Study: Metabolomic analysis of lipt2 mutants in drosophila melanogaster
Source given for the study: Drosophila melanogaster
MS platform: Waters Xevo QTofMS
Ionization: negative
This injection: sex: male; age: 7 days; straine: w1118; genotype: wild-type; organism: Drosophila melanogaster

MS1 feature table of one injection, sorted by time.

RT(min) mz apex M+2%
15.30 137.895 2.2e1 -
15.30 234.003 2.2e1 -
15.30 155.866 2.1e1 -
15.30 115.918 2.0e1 -
15.30 987.665 1.6e1 -
15.30 191.021 1.5e1 -
15.30 909.688 1.2e1 -
15.32 370.247 2.5e1 -
15.32 673.386 1.7e1 -
15.32 799.588 1.7e1 -
15.32 893.582 9.8e0 -
15.33 927.420 1.0e1 -
15.34 229.016 2.2e1 -
15.34 182.991 1.2e1 -
15.34 873.578 9.1e0 -
15.35 747.441 1.7e1 -
15.36 137.893 2.2e1 -
15.36 231.874 1.4e1 -
15.36 814.553 1.1e1 -
15.39 128.035 2.2e1 -
15.39 597.409 1.9e1 -
15.39 602.516 1.8e1 -
15.39 600.517 1.6e1 -
15.39 61.989 1.5e1 -
15.39 74.941 1.5e1 -
15.39 545.399 1.4e1 -
15.40 726.550 3.0e1 -
15.40 405.306 2.9e1 -
15.40 241.221 2.1e1 -
15.40 865.471 1.3e1 -
15.40 987.628 1.1e1 -
15.41 559.302 3.1e1 -
15.41 155.865 2.5e1 -
15.41 115.922 2.0e1 -
15.41 190.016 2.0e1 -
15.41 116.926 1.4e1 -
15.43 133.012 2.8e1 -
15.43 673.390 2.8e1 -
15.43 945.623 2.1e1 -
15.43 745.434 2.0e1 -
15.43 849.512 1.9e1 -
15.43 867.635 1.7e1 -
15.43 459.324 1.6e1 -
15.44 713.500 1.7e1 -
15.45 152.872 2.0e1 -
15.45 115.003 1.2e1 -
15.47 87.009 8.1e0 -
15.48 453.369 1.8e1 -
15.48 197.004 1.2e1 -
15.48 296.069 1.0e1 -
15.48 671.491 9.0e0 -
15.49 114.051 6.1e0 -
15.50 231.869 2.1e1 -
15.54 161.913 2.6e1 -
15.54 891.566 2.5e1 -
15.54 90.033 6.1e0 -
15.56 137.889 2.6e1 -
15.56 132.867 1.5e1 -
15.56 110.980 8.1e0 -
15.57 378.281 2.1e1 -
15.57 673.409 2.0e1 -
15.57 331.258 1.7e1 -
15.57 559.320 1.0e1 -
15.57 328.217 9.2e0 -
15.57 945.623 9.1e0 -
15.57 718.619 6.1e0 -
15.58 616.552 2.3e1 -
15.58 154.867 1.9e1 -
15.58 133.016 1.7e1 -
15.58 115.920 1.2e1 -
15.58 301.232 9.1e0 -
15.60 629.556 1.9e1 -
15.60 867.641 1.9e1 -
15.60 370.240 1.1e1 -
15.60 517.266 9.1e0 -
15.61 798.588 2.0e1 -
15.61 383.185 1.8e1 -
15.61 128.033 1.3e1 -
15.61 105.021 1.0e1 -
15.61 197.003 9.1e0 -
15.62 747.445 1.5e1 -
15.62 816.548 1.3e1 -
15.62 483.319 1.2e1 -
15.62 191.022 9.1e0 -
15.62 866.456 6.4e0 -
15.62 157.863 6.1e0 -
15.62 218.055 5.7e0 -
15.62 101.061 4.5e0 -
15.63 201.858 3.1e1 -
15.63 827.571 1.7e1 -
15.63 322.243 1.2e1 -
15.63 190.015 9.1e0 -
15.63 631.348 8.1e0 -
15.63 96.966 6.1e0 -
15.63 699.495 6.1e0 -
15.63 357.201 6.0e0 -
15.64 987.644 9.1e0 -
15.64 737.445 6.0e0 -
15.65 280.238 2.0e1 -
15.65 228.875 1.4e1 -
15.65 164.023 1.1e1 -
15.65 92.925 6.1e0 -
15.67 826.545 2.2e1 -
15.67 202.857 1.2e1 -
15.68 91.006 1.4e1 -
15.69 220.078 1.5e1 -
15.69 867.606 1.3e1 -
15.69 99.927 1.1e1 -
15.70 115.006 1.5e1 -
15.71 132.901 2.2e1 -
15.71 308.231 1.1e1 -
15.71 182.987 9.7e0 -
15.72 826.565 2.0e1 -
15.72 730.459 8.8e0 -
15.74 466.334 2.6e1 -
15.74 137.890 1.8e1 -
15.74 345.286 1.0e1 -
15.74 105.020 8.1e0 -
15.74 382.272 7.9e0 -
15.75 690.503 1.5e1 -
15.75 282.248 1.2e1 -
15.75 171.947 1.1e1 -
15.75 116.926 1.1e1 -
15.75 700.484 4.5e0 -
15.75 191.021 4.1e0 -
15.76 491.355 1.2e1 -
15.76 842.424 5.8e0 -
15.77 756.507 2.0e1 -
15.77 115.078 5.1e0 -
15.78 405.305 2.8e1 -
15.78 766.517 1.7e1 -
15.78 597.414 7.1e0 -
15.78 94.925 6.1e0 -
15.78 121.028 5.1e0 -
15.79 505.336 2.4e1 -
15.79 492.353 6.1e0 -
15.79 691.501 3.5e0 -
15.81 137.033 1.4e1 -
15.81 329.274 9.0e0 -
15.81 877.667 6.0e0 -
15.81 763.584 5.1e0 -
15.81 138.891 4.1e0 -
15.82 231.868 2.2e1 -
15.82 381.258 1.9e1 -
15.82 491.365 1.0e1 -
15.82 791.541 9.5e0 -
15.82 254.221 9.1e0 -
15.82 61.988 8.1e0 -
15.82 143.113 5.8e0 -
15.83 892.555 1.7e1 -
15.83 132.866 9.2e0 -
15.83 202.850 9.1e0 -
15.83 154.872 7.1e0 -
15.84 91.002 1.7e1 -
15.84 92.929 8.1e0 -
15.84 285.272 8.0e0 -
15.85 153.870 2.2e1 -
15.86 161.912 2.6e1 -
15.86 745.435 2.0e1 -
15.86 883.447 1.1e1 -
15.86 798.601 1.0e1 -
15.86 301.238 1.0e1 -
15.86 96.966 4.1e0 -
15.88 282.249 1.3e1 -
15.88 988.658 7.9e0 -
15.89 141.013 2.3e1 -
15.89 491.355 1.0e1 -
15.89 257.234 6.1e0 -
15.90 660.443 1.6e1 -
15.90 945.603 9.1e0 -
15.91 796.590 2.2e1 -
15.91 345.281 1.0e1 -
15.91 74.941 9.1e0 -
15.91 133.013 8.2e0 -
15.91 435.317 5.1e0 -
15.91 307.022 4.1e0 -
15.91 674.389 4.1e0 -
15.92 381.260 2.1e1 -
15.92 285.274 8.5e0 -
15.94 102.931 2.9e1 -
15.94 675.404 5.1e0 -
15.94 143.035 4.1e0 -
15.96 219.050 1.2e1 -
15.96 90.028 1.1e1 -
15.96 197.004 8.2e0 -
15.97 865.468 1.7e1 -
15.97 200.173 8.1e0 -
15.97 168.997 5.1e0 -
15.97 114.058 4.1e0 -
15.98 319.235 8.1e0 -
15.98 619.451 6.1e0 -
15.98 212.976 6.1e0 -
15.99 891.543 2.4e1 -
15.99 220.085 1.8e1 -
15.99 137.891 1.3e1 -
15.99 228.881 1.1e1 -
15.99 329.276 9.1e0 -
15.99 115.002 9.1e0 -
15.99 92.927 8.1e0 -
16.00 127.001 2.6e1 -
